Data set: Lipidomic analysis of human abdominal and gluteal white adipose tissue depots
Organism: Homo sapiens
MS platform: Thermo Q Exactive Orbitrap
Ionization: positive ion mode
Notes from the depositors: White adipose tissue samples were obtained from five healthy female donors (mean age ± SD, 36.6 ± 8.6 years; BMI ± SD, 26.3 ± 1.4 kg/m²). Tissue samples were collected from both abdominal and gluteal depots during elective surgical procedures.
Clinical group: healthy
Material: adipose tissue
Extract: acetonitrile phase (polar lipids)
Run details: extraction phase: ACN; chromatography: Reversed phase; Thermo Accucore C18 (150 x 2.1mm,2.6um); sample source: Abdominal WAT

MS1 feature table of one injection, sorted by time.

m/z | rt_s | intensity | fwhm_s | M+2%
558.4371 | 355 | 6.0e4 | 24 | -
824.6628 | 358 | 1.7e5 | 24 | -
298.3111 | 358 | 1.7e5 | 13 | -
374.5792 | 358 | 7.0e4 | 32 | -
478.1794 | 361 | 2.4e5 | 56 | -
397.3198 | 361 | 1.5e5 | 11 | -
419.3321 | 361 | 8.8e4 | 11 | -
453.3989 | 361 | 5.3e4 | 27 | -
816.6423 | 363 | 4.8e5 | 45 | -
482.2890 | 363 | 1.3e5 | 56 | -
336.3268 | 363 | 1.0e5 | 19 | -
378.9013 | 363 | 6.3e4 | 205 | -
311.2576 | 363 | 5.9e4 | 32 | -
772.6162 | 369 | 4.5e5 | 42 | -
490.3753 | 369 | 5.7e4 | 24 | -
391.8301 | 369 | 5.7e4 | 133 | -
481.2854 | 371 | 4.2e5 | 56 | -
538.1461 | 371 | 9.2e4 | 32 | -
317.1156 | 371 | 6.2e4 | 21 | -
461.8303 | 374 | 7.1e4 | 16 | -
477.0981 | 374 | 4.8e4 | 24 | -
805.5059 | 377 | 7.9e4 | 50 | -
707.5950 | 379 | 3.6e5 | 11 | -
751.6211 | 379 | 2.0e5 | 19 | -
454.4629 | 379 | 8.2e4 | 32 | -
372.0667 | 379 | 6.2e4 | 51 | -
412.8541 | 379 | 6.1e4 | 11 | -
457.2726 | 382 | 4.4e5 | 53 | -
686.5220 | 382 | 3.5e5 | 11 | -
389.2548 | 382 | 1.8e5 | 436 | -
747.3636 | 382 | 1.0e5 | 32 | -
731.3894 | 385 | 2.8e5 | 40 | 41
860.5977 | 385 | 7.5e4 | 250 | -
514.3768 | 385 | 6.0e4 | 53 | -
809.4586 | 385 | 5.7e4 | 13 | -
301.2937 | 385 | 5.5e4 | 32 | -
438.3468 | 387 | 4.3e5 | 11 | -
726.4341 | 387 | 1.5e5 | 35 | -
359.2055 | 387 | 7.8e4 | 234 | -
661.4669 | 387 | 6.6e4 | 16 | -
546.4376 | 387 | 6.0e4 | 24 | -
558.4034 | 387 | 5.1e4 | 21 | -
744.4450 | 390 | 4.7e5 | 29 | -
749.4001 | 390 | 2.6e5 | 24 | -
694.4198 | 390 | 2.6e5 | 13 | -
739.4782 | 390 | 1.6e5 | 13 | -
693.4127 | 390 | 1.5e5 | 11 | -
772.4767 | 390 | 1.1e5 | 16 | -
716.4728 | 390 | 9.6e4 | 29 | -
727.4761 | 390 | 9.3e4 | 19 | -
300.2176 | 390 | 8.1e4 | 379 | -
273.1854 | 390 | 6.9e4 | 53 | -
737.3981 | 390 | 6.7e4 | 11 | -
293.1744 | 390 | 6.6e4 | 186 | -
345.2645 | 390 | 5.3e4 | 133 | -
255.1961 | 390 | 5.1e4 | 32 | -
583.3031 | 393 | 3.6e5 | 11 | -
319.2273 | 393 | 3.2e5 | 11 | -
386.4002 | 393 | 1.6e5 | 21 | -
732.3751 | 393 | 1.5e5 | 11 | -
324.3268 | 393 | 1.3e5 | 61 | -
499.3059 | 393 | 1.1e5 | 69 | -
315.2537 | 393 | 7.3e4 | 211 | -
656.5108 | 393 | 6.1e4 | 11 | -
558.4380 | 393 | 5.9e4 | 72 | -
774.5671 | 395 | 1.8e5 | 29 | -
773.5500 | 398 | 1.7e5 | 51 | -
476.3091 | 398 | 5.1e4 | 27 | -
490.4025 | 403 | 2.9e5 | 35 | -
515.8932 | 403 | 1.5e5 | 282 | -
495.8909 | 403 | 1.4e5 | 21 | -
818.5928 | 403 | 1.1e5 | 27 | -
490.8708 | 403 | 7.7e4 | 223 | -
365.2784 | 403 | 4.7e4 | 13 | -
401.2186 | 403 | 4.7e4 | 16 | -
453.3993 | 403 | 4.4e4 | 37 | -
399.3480 | 406 | 6.8e4 | 56 | -
628.4993 | 406 | 4.8e4 | 27 | -
510.3289 | 409 | 1.9e5 | 35 | -
409.3113 | 409 | 1.7e5 | 11 | -
641.8393 | 409 | 7.2e4 | 229 | -
427.8476 | 409 | 7.0e4 | 80 | -
478.3905 | 411 | 3.8e5 | 61 | -
502.4116 | 411 | 2.4e5 | 45 | -
290.8671 | 411 | 1.4e5 | 379 | -
471.2885 | 411 | 1.3e5 | 43 | -
415.3697 | 411 | 7.5e4 | 13 | -
556.4223 | 411 | 7.2e4 | 29 | -
798.5667 | 411 | 6.9e4 | 29 | -
562.8187 | 411 | 6.8e4 | 186 | -
546.8328 | 411 | 6.4e4 | 160 | -
642.5336 | 411 | 5.2e4 | 21 | -
317.1158 | 411 | 4.6e4 | 24 | -
508.4587 | 414 | 4.5e5 | 21 | -
358.8547 | 414 | 1.2e5 | 382 | -
426.8426 | 414 | 1.1e5 | 339 | -
526.3625 | 414 | 6.2e4 | 24 | -
876.8029 | 414 | 5.5e4 | 32 | -
517.9039 | 417 | 1.2e5 | 66 | -
429.2613 | 417 | 5.3e4 | 13 | -
269.1754 | 419 | 5.6e4 | 173 | -
420.2976 | 419 | 5.3e4 | 40 | -
630.8064 | 419 | 4.8e4 | 21 | -
485.3618 | 422 | 1.4e5 | 11 | -
434.3762 | 422 | 1.3e5 | 13 | -
503.4148 | 422 | 7.1e4 | 37 | -
445.1216 | 422 | 6.3e4 | 16 | -
301.9009 | 422 | 5.6e4 | 96 | -
267.2326 | 422 | 4.9e4 | 29 | -
431.9187 | 422 | 4.8e4 | 29 | -
464.4323 | 425 | 3.7e5 | 27 | -
647.5138 | 425 | 2.8e5 | 13 | -
447.9051 | 425 | 2.7e5 | 258 | -
326.3425 | 425 | 2.6e5 | 51 | -
368.8835 | 425 | 2.4e5 | 371 | -
437.8761 | 425 | 1.6e5 | 284 | -
971.7541 | 425 | 1.2e5 | 27 | -
504.8607 | 425 | 1.2e5 | 298 | -
317.8862 | 425 | 1.2e5 | 352 | -
505.8648 | 425 | 1.2e5 | 287 | -
311.9297 | 425 | 1.0e5 | 347 | -
410.8572 | 425 | 1.0e5 | 317 | -
964.7841 | 425 | 8.0e4 | 16 | -
478.8451 | 425 | 7.6e4 | 218 | -
464.8959 | 425 | 6.6e4 | 191 | -
342.8694 | 425 | 5.5e4 | 85 | -
640.8359 | 425 | 5.0e4 | 175 | -
558.8585 | 425 | 4.9e4 | 35 | -
295.2128 | 425 | 4.9e4 | 27 | -
426.3952 | 425 | 4.9e4 | 24 | -
371.1021 | 427 | 1.5e5 | 35 | -
530.4430 | 427 | 1.3e5 | 53 | -
518.4064 | 427 | 1.3e5 | 90 | -
385.8738 | 427 | 1.1e5 | 339 | -
369.8886 | 427 | 1.1e5 | 306 | -
659.2887 | 427 | 8.7e4 | 40 | -
494.8307 | 427 | 8.3e4 | 253 | -
365.2784 | 427 | 7.7e4 | 21 | -
257.1001 | 427 | 6.9e4 | 157 | -
301.2938 | 427 | 6.0e4 | 82 | -
294.2412 | 427 | 6.0e4 | 56 | -
260.1579 | 427 | 5.7e4 | 96 | -
614.1629 | 427 | 5.4e4 | 11 | -
284.9109 | 427 | 5.3e4 | 37 | -
368.2205 | 427 | 5.3e4 | 48 | -
396.9079 | 427 | 5.3e4 | 88 | -
495.8353 | 427 | 5.1e4 | 32 | -
558.4741 | 427 | 5.1e4 | 16 | -
344.2440 | 427 | 5.0e4 | 27 | -
358.1515 | 427 | 4.8e4 | 61 | -
341.2695 | 427 | 4.8e4 | 120 | -
561.1112 | 427 | 4.6e4 | 24 | -
563.8230 | 427 | 4.5e4 | 16 | -
673.5296 | 430 | 3.5e5 | 13 | -
436.8717 | 430 | 1.7e5 | 325 | -
422.8826 | 430 | 1.1e5 | 287 | -
400.4161 | 430 | 1.0e5 | 29 | -
969.7390 | 430 | 7.8e4 | 13 | -
355.0705 | 430 | 7.8e4 | 16 | -
683.3682 | 430 | 6.9e4 | 64 | -
521.8509 | 430 | 6.4e4 | 122 | -
356.2898 | 430 | 4.9e4 | 35 | -
316.2853 | 430 | 4.6e4 | 35 | -
602.4643 | 433 | 3.7e5 | 8 | -
612.1653 | 433 | 1.3e5 | 27 | -
710.4923 | 433 | 1.1e5 | 13 | -
572.8480 | 433 | 8.4e4 | 290 | -
427.3582 | 433 | 7.2e4 | 13 | -
697.4778 | 435 | 3.6e5 | 11 | -
403.3792 | 435 | 9.7e4 | 40 | -
270.3162 | 435 | 5.3e4 | 45 | -
514.3769 | 435 | 4.6e4 | 32 | -
420.4059 | 438 | 2.9e5 | 40 | -
443.8333 | 438 | 6.3e4 | 154 | -
271.1908 | 438 | 5.5e4 | 35 | -
300.8960 | 441 | 2.8e5 | 374 | -
317.1156 | 441 | 6.9e4 | 128 | -
776.5806 | 443 | 9.6e4 | 16 | -
583.3787 | 449 | 3.4e5 | 390 | -
426.3227 | 449 | 1.6e5 | 19 | -
473.3615 | 449 | 7.1e4 | 11 | -
579.4277 | 449 | 5.5e4 | 29 | -
296.2309 | 449 | 5.3e4 | 165 | -
719.8556 | 449 | 4.8e4 | 72 | -
385.2353 | 449 | 4.2e4 | 29 | -
289.1799 | 449 | 4.0e4 | 16 | -
551.5049 | 449 | 3.9e4 | 32 | -
851.6384 | 451 | 1.4e5 | 13 | -
359.3530 | 451 | 1.0e5 | 37 | -
376.3795 | 451 | 9.8e4 | 40 | -
670.4696 | 451 | 7.7e4 | 11 | -
435.3271 | 454 | 2.5e5 | 8 | -
496.5105 | 454 | 6.8e4 | 45 | -
375.8449 | 454 | 6.6e4 | 223 | -
505.3520 | 454 | 6.3e4 | 16 | -
642.5332 | 454 | 4.9e4 | 21 | -
453.3991 | 454 | 4.6e4 | 27 | -
482.8564 | 454 | 4.2e4 | 42 | -
461.8302 | 456 | 6.3e4 | 159 | -
587.3362 | 456 | 4.9e4 | 16 | -
